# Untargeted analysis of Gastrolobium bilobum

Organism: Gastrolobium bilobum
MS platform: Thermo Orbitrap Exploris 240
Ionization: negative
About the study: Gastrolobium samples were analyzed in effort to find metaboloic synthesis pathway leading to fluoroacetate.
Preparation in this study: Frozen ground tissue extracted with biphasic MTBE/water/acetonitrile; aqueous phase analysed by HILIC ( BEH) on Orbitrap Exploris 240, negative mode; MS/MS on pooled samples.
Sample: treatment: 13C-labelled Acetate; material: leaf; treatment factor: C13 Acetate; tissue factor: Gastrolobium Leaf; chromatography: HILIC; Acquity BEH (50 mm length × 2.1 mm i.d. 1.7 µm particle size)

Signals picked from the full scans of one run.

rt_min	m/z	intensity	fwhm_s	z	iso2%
0.43	149.9136	1.9e5	6	-	-
0.43	186.9058	1.3e5	3	-	-
0.43	103.9207	1.2e5	3	-	-
0.43	233.8783	1.1e5	2	-	-
0.43	352.9922	9.6e4	1	-	-
0.43	103.0399	9.6e4	1	-	-
0.43	425.1347	8.8e4	5	-	-
0.43	233.9363	5.9e4	3	-	-
0.43	177.9085	5.6e4	2	-	-
0.43	338.8754	5.6e4	1	-	-
0.43	163.9120	5.6e4	4	-	-
0.43	226.8695	5.4e4	2	-	-
0.43	315.9304	4.4e5	5	-	-
0.43	251.8458	2.9e5	4	-	-
0.43	63.9926	2.2e5	3	-	-
0.43	368.9663	1.1e5	2	-	-
0.43	334.8836	9.2e4	5	-	-
0.43	209.9490	9.2e4	3	-	-
0.43	246.9274	9.0e4	6	-	-
0.43	341.9429	7.7e4	1	-	-
0.43	510.1121	6.8e4	1	-	-
0.43	231.8831	6.6e4	5	-	-
0.43	155.8656	6.6e4	2	-	-
0.43	62.9854	1.2e5	5	-	-
0.43	450.1984	1.1e5	1	-	-
0.43	206.9103	9.8e4	2	-	-
0.43	307.8647	9.1e4	1	-	-
0.43	121.0295	9.0e4	2	-	-
0.43	185.9625	7.8e4	1	-	-
0.43	249.9969	7.4e4	1	-	-
0.43	191.0198	7.0e4	2	-	-
0.43	283.9887	6.5e4	2	-	-
0.43	103.9185	6.3e4	2	-	-
0.44	231.9430	4.8e5	6	-	-
0.44	290.0702	1.2e5	6	-	-
0.44	260.8973	1.1e5	1	-	-
0.44	278.8648	1.1e5	3	-	-
0.44	166.0227	1.0e5	1	-	-
0.44	188.8947	9.6e4	7	-	-
0.44	60.4752	6.9e4	2	-	-
0.44	249.8488	4.3e5	6	-	-
0.44	194.9058	2.3e5	6	-	-
0.44	159.8868	1.3e5	6	-	-
0.44	169.0214	1.3e5	6	-	-
0.44	227.0582	1.3e5	3	-	-
0.44	148.9702	8.0e4	6	-	-
0.44	236.9526	5.7e4	2	-	-
0.44	249.8918	2.9e5	6	-	-
0.44	389.0635	1.9e5	6	-	-
0.44	227.0535	1.0e5	4	-	-
0.44	261.8745	8.0e4	5	-	-
0.44	231.9241	6.1e4	3	-	-
0.44	282.8410	2.5e5	6	-	-
0.44	263.0157	1.6e5	6	-	-
0.44	244.9763	1.0e5	2	-	-
0.44	171.0663	9.5e4	1	-	-
0.44	60.4751	7.8e4	1	-	-
0.44	119.9075	6.9e4	1	-	-
0.44	188.9040	6.7e4	5	-	-
0.44	348.8693	5.9e4	5	-	-
0.44	146.0345	4.9e4	1	-	-
0.44	310.8601	4.8e4	1	-	-
0.45	337.8788	1.1e5	4	-	-
0.45	474.0408	6.1e4	2	-	-
0.45	120.0316	1.7e5	4	-	-
0.45	323.9535	7.5e4	1	-	-
0.45	211.9214	6.3e4	4	-	-
0.45	185.0820	4.6e4	1	-	-
0.45	184.0324	9.0e4	6	-	-
0.45	246.8951	3.1e5	6	-	-
0.45	222.8298	2.7e5	4	-	-
0.45	68.0142	7.2e4	2	-	-
0.45	217.8780	4.4e4	1	-	-
0.46	163.8974	1.3e5	6	-	-
0.46	163.9288	7.5e4	6	-	-
0.46	87.0087	7.7e4	1	-	-
0.46	199.8052	6.8e4	2	-	-
0.46	187.0612	6.0e4	2	-	-
0.46	243.8865	9.9e4	2	-	-
0.46	252.9162	6.4e4	5	-	-
0.46	202.9289	6.3e4	4	-	-
0.46	60.4752	7.1e4	3	-	-
0.47	216.8833	6.8e4	6	-	-
0.47	226.8242	5.9e4	5	-	-
0.47	170.8842	5.1e4	1	-	-
0.47	332.8952	1.3e5	6	-	-
0.47	383.8472	9.4e4	6	-	-
0.47	369.8715	8.1e4	5	-	-
0.47	294.8970	5.6e4	1	-	-
0.47	228.9046	8.4e4	5	-	-
0.47	197.9065	8.4e4	6	-	-
0.47	197.8523	7.8e4	4	-	-
0.47	189.9315	4.3e4	1	-	-
0.47	258.1712	7.9e4	3	-	-
0.48	223.8723	4.4e5	6	-	-
0.48	237.8864	1.2e5	5	-	-
0.48	204.9320	1.2e5	3	-	-
0.48	321.1668	1.0e5	2	-	-
0.48	365.8493	7.8e4	6	-	-
0.48	126.9050	5.7e4	4	-	-
0.48	373.8082	7.6e4	3	-	-
0.48	299.8918	5.7e4	2	-	-
0.48	448.1825	5.0e5	2	1	-
0.48	450.1980	1.4e5	2	-	-
0.48	222.8741	1.3e5	6	-	-
0.48	382.8394	1.2e5	6	-	-
0.48	232.8587	1.2e5	6	-	-
0.48	246.8644	9.4e4	6	-	-
0.48	431.1919	9.3e4	2	-	-
0.48	75.0087	7.0e4	9	-	-
0.48	411.1190	6.6e4	3	-	-
0.48	191.0196	5.6e4	2	-	-
0.48	385.8477	1.9e5	5	-	-
0.48	224.8711	9.8e4	6	-	-
0.48	402.8377	7.7e4	2	-	-
0.48	387.8434	7.4e4	4	-	-
0.48	165.8945	6.6e4	4	-	-
0.48	119.9076	6.1e4	4	-	-
0.49	93.0079	4.9e5	7	-	-
0.49	273.8835	2.2e5	6	-	-
0.49	247.8992	1.3e5	6	-	-
0.49	241.9197	1.0e5	6	-	-
0.49	226.8695	6.7e4	2	-	-
0.49	236.9526	6.4e4	3	-	-
0.49	282.9022	2.1e5	5	-	-
0.49	286.8967	1.9e5	5	-	-
0.49	405.0373	1.4e5	6	-	-
0.49	278.0679	1.4e5	2	-	-
0.49	93.0206	1.3e5	1	-	-
0.49	269.9063	1.0e5	6	-	-
0.49	266.9123	8.4e4	6	-	-
0.49	435.1876	7.7e4	2	-	-
0.49	338.8750	5.3e4	1	-	-
0.49	227.0542	1.0e5	1	-	-
0.49	159.9191	8.4e4	6	-	-
0.49	182.9192	5.0e4	2	-	-
0.49	305.0821	5.1e5	2	-	-
0.49	162.9138	1.9e5	6	-	-
0.49	136.8917	1.5e5	4	-	-
0.49	234.8556	7.7e4	3	-	-
0.49	288.0919	7.0e4	2	-	-
0.49	195.9002	5.7e4	2	-	-
0.50	134.8947	3.8e5	6	-	-
0.50	201.9061	8.0e4	7	-	-
0.50	177.9084	8.0e4	3	-	-
0.50	180.8877	4.4e4	2	-	-
0.50	226.9091	1.7e5	7	-	-
0.50	115.9208	1.2e5	6	-	-
0.50	310.8601	5.3e4	3	-	-
0.50	206.9102	5.3e4	1	-	-
0.50	284.8381	1.5e5	7	-	-
0.50	290.9084	9.0e4	5	-	-
0.50	66.0098	8.9e4	6	-	-
0.50	174.0407	7.4e4	6	-	-
0.50	146.0346	5.4e4	3	-	-
0.50	319.8888	1.3e5	6	-	-
0.50	241.0830	1.2e5	2	-	-
0.50	79.0176	6.2e4	2	-	-
0.50	220.9270	5.7e4	1	-	-
0.50	122.8944	5.1e4	1	-	-
0.51	306.0831	1.0e5	2	-	-
0.51	195.8553	6.8e4	4	-	-
0.51	227.0589	1.1e5	2	-	-
0.51	226.8241	6.3e4	1	-	-
0.51	170.8841	5.0e4	1	-	-
0.51	80.0016	4.7e4	2	-	-
0.51	224.8270	2.3e5	1	-	-
0.51	168.8871	1.8e5	7	-	-
0.51	263.8901	1.5e5	6	-	-
0.51	194.8557	8.9e4	2	-	-
0.51	207.8369	5.4e4	1	-	-
0.51	213.9107	4.7e4	1	-	-
0.51	261.8925	1.8e5	2	-	-
0.51	153.8686	1.0e5	2	-	-
0.51	366.8571	1.0e5	2	-	-
0.51	199.8050	8.9e4	1	-	-
0.51	155.8656	8.1e4	5	-	-
0.52	222.8299	2.2e5	2	-	-
0.52	197.8079	2.1e5	1	-	-
0.52	259.8161	2.1e5	1	-	-
0.52	195.8109	1.4e5	1	-	-
0.52	196.8532	9.5e4	1	-	-
0.52	201.0769	7.4e4	3	-	-
0.52	217.8787	6.6e4	1	-	-
0.52	301.8632	5.4e4	2	-	-
0.52	256.8222	5.3e4	1	-	-
0.52	257.8192	5.2e5	2	-	-
0.52	297.8691	1.8e5	1	-	-
0.52	299.8659	1.8e5	1	-	-
0.52	229.9010	1.3e5	4	-	-
0.52	316.9094	1.0e5	11	-	-
0.52	222.9134	4.5e4	1	-	-
0.52	185.8657	8.2e4	8	-	-
0.53	277.0595	7.4e4	2	-	-
0.53	266.0452	2.1e5	1	-	-
0.53	355.0757	6.5e4	1	-	-
0.53	191.8550	1.6e5	8	-	-
0.53	197.8898	1.4e5	26	-	-
0.53	288.0270	5.2e4	1	-	-
0.53	102.9319	4.8e4	4	-	-
